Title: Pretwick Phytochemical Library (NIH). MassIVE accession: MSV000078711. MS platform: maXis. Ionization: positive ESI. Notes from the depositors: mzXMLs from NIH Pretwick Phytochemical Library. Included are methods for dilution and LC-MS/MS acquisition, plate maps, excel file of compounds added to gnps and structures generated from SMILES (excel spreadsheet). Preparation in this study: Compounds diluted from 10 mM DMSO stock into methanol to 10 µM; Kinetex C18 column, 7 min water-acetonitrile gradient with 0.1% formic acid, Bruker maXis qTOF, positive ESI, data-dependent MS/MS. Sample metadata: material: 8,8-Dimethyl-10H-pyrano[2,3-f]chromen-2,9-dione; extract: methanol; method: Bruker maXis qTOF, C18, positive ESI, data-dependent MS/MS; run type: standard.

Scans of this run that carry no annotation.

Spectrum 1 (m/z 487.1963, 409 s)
strong (>30%): 127.036 133.089 191.116 200.853 210.809 273.881 273.954 340.233 448.144 485.111

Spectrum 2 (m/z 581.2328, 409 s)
strong (>30%): 260.903 302.205 303.207 311.322 313.252 359.074 372.284 429.319 578.348 579.373

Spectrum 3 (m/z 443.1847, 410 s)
strong (>30%): 184.883 197.066 197.102 203.082 240.981 252.766 261.128 327.365 376.180 409.829

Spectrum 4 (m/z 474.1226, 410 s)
strong (>30%): 119.049 120.052 142.071 175.107 220.126 238.141 280.155 337.090 362.177 472.321

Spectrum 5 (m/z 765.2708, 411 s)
strong (>30%): 174.006 213.866 289.957 371.179 377.119 393.322 457.321 637.653 714.630 752.566

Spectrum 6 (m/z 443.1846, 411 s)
strong (>30%): 157.075 158.972 163.136 184.886 204.093 275.868 278.104 311.294 359.229 393.871

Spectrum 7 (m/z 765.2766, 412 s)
strong (>30%): 134.092 177.108 217.083 220.932 249.160 279.090 443.136 530.676 565.066 645.432

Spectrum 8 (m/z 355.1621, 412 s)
strong (>30%): 151.062 234.134 271.099 353.170
medium (5-30%): 268.245

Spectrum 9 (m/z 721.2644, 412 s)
strong (>30%): 158.972 324.379 351.216 366.847 386.222 443.291 461.288 622.794 691.312 709.893

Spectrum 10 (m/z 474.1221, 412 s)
strong (>30%): 121.064 144.075 157.098 174.132 202.122 203.022 222.898 233.143 270.964 300.120

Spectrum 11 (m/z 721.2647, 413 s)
strong (>30%): 158.959 162.012 221.042 226.954 257.171 374.654 443.304 521.342 607.517 670.142

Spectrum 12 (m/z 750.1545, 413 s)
strong (>30%): 709.377 710.379
medium (5-30%): 315.056 406.111 521.213 693.343 694.361 695.344 711.381 712.392

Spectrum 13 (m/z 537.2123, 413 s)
strong (>30%): 167.083 190.124 217.119 258.152 282.275 346.195 362.245 385.162 479.029 535.308

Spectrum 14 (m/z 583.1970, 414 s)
strong (>30%): 101.058 117.095 184.072 226.966 243.953 290.130 366.771 413.419 479.190 581.205

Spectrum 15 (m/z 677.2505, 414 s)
strong (>30%): 150.134 346.866 405.209 427.136 455.361 481.260 527.394 596.728 624.136 675.458

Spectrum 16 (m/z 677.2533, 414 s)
strong (>30%): 130.978 175.095 269.855 298.805 356.909 424.217 443.220 482.826 492.911 589.391

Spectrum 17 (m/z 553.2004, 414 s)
strong (>30%): 313.181 551.612
medium (5-30%): 128.954 160.007 184.878 215.087 263.210 299.356 312.303 314.192

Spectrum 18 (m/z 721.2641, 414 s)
strong (>30%): 158.967 249.176 291.879 293.179 316.803 330.911 376.204 435.175 601.762 670.720

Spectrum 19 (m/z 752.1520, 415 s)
strong (>30%): 709.375 710.382 711.381
medium (5-30%): 447.162 655.308 693.348 694.360 695.343 712.331 712.401

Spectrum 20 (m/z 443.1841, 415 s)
strong (>30%): 147.087 160.108 171.105 185.883 243.826 313.289 331.074 358.272 441.228 441.324

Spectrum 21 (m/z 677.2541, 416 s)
strong (>30%): 98.107 141.053 254.158 327.164 343.199 362.110 362.773 399.206 631.018 660.743

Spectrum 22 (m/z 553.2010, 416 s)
strong (>30%): 184.889 193.080 239.141 267.116 273.168 312.187 313.177 385.179 513.339
medium (5-30%): 117.051

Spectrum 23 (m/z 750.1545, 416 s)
strong (>30%): 709.379 710.378 711.376 712.377
medium (5-30%): 275.988 539.221 693.336 694.348 712.676 713.390

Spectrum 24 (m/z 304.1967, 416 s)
strong (>30%): 172.064 212.239 213.241 245.124
medium (5-30%): 137.026 153.016 183.169 216.878 260.239
weak (<5%): 177.191

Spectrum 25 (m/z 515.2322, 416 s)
strong (>30%): 133.087 143.013 158.969 163.089 172.114 191.075 235.065 302.190 317.155 398.284

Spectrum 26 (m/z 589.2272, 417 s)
strong (>30%): 183.069 211.095 252.884 266.157 401.411 402.405 457.922 504.033 580.245 580.284

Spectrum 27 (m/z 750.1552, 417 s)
strong (>30%): 709.377 710.380 711.376
medium (5-30%): 628.899 693.359 694.349 696.335 708.364 712.384 713.368

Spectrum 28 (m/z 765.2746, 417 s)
strong (>30%): 107.963 235.095 257.216 290.853 379.748 398.367 416.224 537.377 537.424 746.812

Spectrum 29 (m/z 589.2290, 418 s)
strong (>30%): 294.174 306.951 317.952 351.306 352.243 375.185 393.201 393.242 465.237 581.861

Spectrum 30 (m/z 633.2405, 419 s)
strong (>30%): 160.990 250.197 345.917 437.215 437.264 449.122 539.862 614.438 630.606 631.386

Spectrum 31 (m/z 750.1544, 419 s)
strong (>30%): 709.377 710.383 711.378 712.385
medium (5-30%): 371.156 385.191 487.191 693.353 694.355 695.348

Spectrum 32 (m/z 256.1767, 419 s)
strong (>30%): 102.092 115.962 116.105 121.099 172.168 197.108 211.121 214.217 235.950 254.164

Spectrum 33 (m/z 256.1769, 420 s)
strong (>30%): 97.098 100.076 102.092 109.098 116.105 172.165 174.116 177.102 200.204 216.168

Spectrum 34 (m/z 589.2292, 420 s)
strong (>30%): 140.972 171.114 184.880 191.027 249.122 252.871 350.191 419.270 460.941 485.417

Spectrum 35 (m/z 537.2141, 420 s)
strong (>30%): 128.952 133.091 229.130 230.077 258.891 265.115 343.209 535.150 535.343 535.372

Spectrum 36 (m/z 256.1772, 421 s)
strong (>30%): 95.094 102.090 109.115 110.103 117.107 129.984 140.951 143.083 158.157 164.966

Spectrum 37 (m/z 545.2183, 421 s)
strong (>30%): 135.045 226.867 277.012 284.348 304.838 347.392 349.182 440.320 445.539 474.335

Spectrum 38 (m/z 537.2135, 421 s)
strong (>30%): 107.967 195.067 207.149 221.980 228.098 249.106 336.268 488.325 490.808 535.306

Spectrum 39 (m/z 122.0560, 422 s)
strong (>30%): 106.061 107.072
medium (5-30%): 108.099 108.955

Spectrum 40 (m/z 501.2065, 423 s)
strong (>30%): 153.055 196.915 233.967 305.159 322.214 363.223 392.071 392.166 415.347 478.436

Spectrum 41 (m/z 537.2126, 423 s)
strong (>30%): 135.923 184.886 263.029 267.148 280.115 326.908 523.024 534.355 535.114 535.311

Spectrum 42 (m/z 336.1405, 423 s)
strong (>30%): 224.128
medium (5-30%): 150.092 152.106 194.079 195.088 225.127
weak (<5%): 103.127 107.971 112.113 122.102

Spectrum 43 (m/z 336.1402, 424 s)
strong (>30%): 224.127
medium (5-30%): 109.102 150.091 152.106 194.078 195.088 225.130
weak (<5%): 109.061 119.084 151.094

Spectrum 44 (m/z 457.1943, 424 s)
strong (>30%): 147.123 213.113 261.132 297.244 311.989 320.156 371.148 429.224 437.877 447.689

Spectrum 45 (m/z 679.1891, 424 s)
strong (>30%): 138.957 156.948 163.111 265.112 324.193 370.171 414.018 462.828 677.436 677.478

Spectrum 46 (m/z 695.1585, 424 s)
strong (>30%): 184.885 216.921 232.074 242.891 292.875 604.449 691.425 691.459 692.462 693.464

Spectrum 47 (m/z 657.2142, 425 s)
strong (>30%): 107.046 147.082 149.057 163.112 267.127 323.181 471.228
medium (5-30%): 219.016 252.890 415.163

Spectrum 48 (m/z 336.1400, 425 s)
strong (>30%): 224.128
medium (5-30%): 150.092 152.107 194.080 195.088 196.092 225.130
weak (<5%): 108.056 136.113 164.105

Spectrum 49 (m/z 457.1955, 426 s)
strong (>30%): 134.106 135.833 184.883 202.892 224.121 240.234 252.881 256.120 313.134 393.338

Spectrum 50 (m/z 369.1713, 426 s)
strong (>30%): 190.987 202.184 211.200 227.120 285.115 295.046 324.319 367.279
medium (5-30%): 165.835 327.333

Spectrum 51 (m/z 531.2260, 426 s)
strong (>30%): 107.049 120.085 133.069 139.074 217.118 261.109 350.181 361.266 386.222 486.345

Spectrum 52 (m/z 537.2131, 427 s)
strong (>30%): 171.063 189.099 241.059 257.117 347.819 422.219 475.294 530.145 534.325 535.332

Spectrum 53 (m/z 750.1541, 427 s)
strong (>30%): 709.378 710.381 711.382
medium (5-30%): 129.987 521.220 653.309 693.351 695.337 696.352 712.380

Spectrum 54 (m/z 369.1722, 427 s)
strong (>30%): 118.135 137.002 142.159 147.113 155.140 183.940 190.953 322.314 324.322 335.204

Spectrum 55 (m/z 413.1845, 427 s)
strong (>30%): 129.106 153.060 172.064 184.891 185.891 199.105 214.965 242.089 246.081 410.329

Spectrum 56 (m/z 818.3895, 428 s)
strong (>30%): 537.394 538.401
medium (5-30%): 361.962 371.152 421.257 432.033 506.838 537.465 538.275 539.387

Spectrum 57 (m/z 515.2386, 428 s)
strong (>30%): 143.018 174.067 474.167
medium (5-30%): 135.046 144.018 180.081 181.047 209.096 236.161 237.126

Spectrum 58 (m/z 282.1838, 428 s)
strong (>30%): 95.088 97.062 99.124 107.084 124.112 135.115 149.133 165.163 167.144 212.146

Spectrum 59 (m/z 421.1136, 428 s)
strong (>30%): 153.051 309.129
medium (5-30%): 102.951 125.065 127.076 155.061 185.891 235.059 249.920 376.319

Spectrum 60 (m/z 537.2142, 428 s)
strong (>30%): 101.058 202.086 257.104 336.071 344.179 357.145 369.205 425.216 453.820 534.349
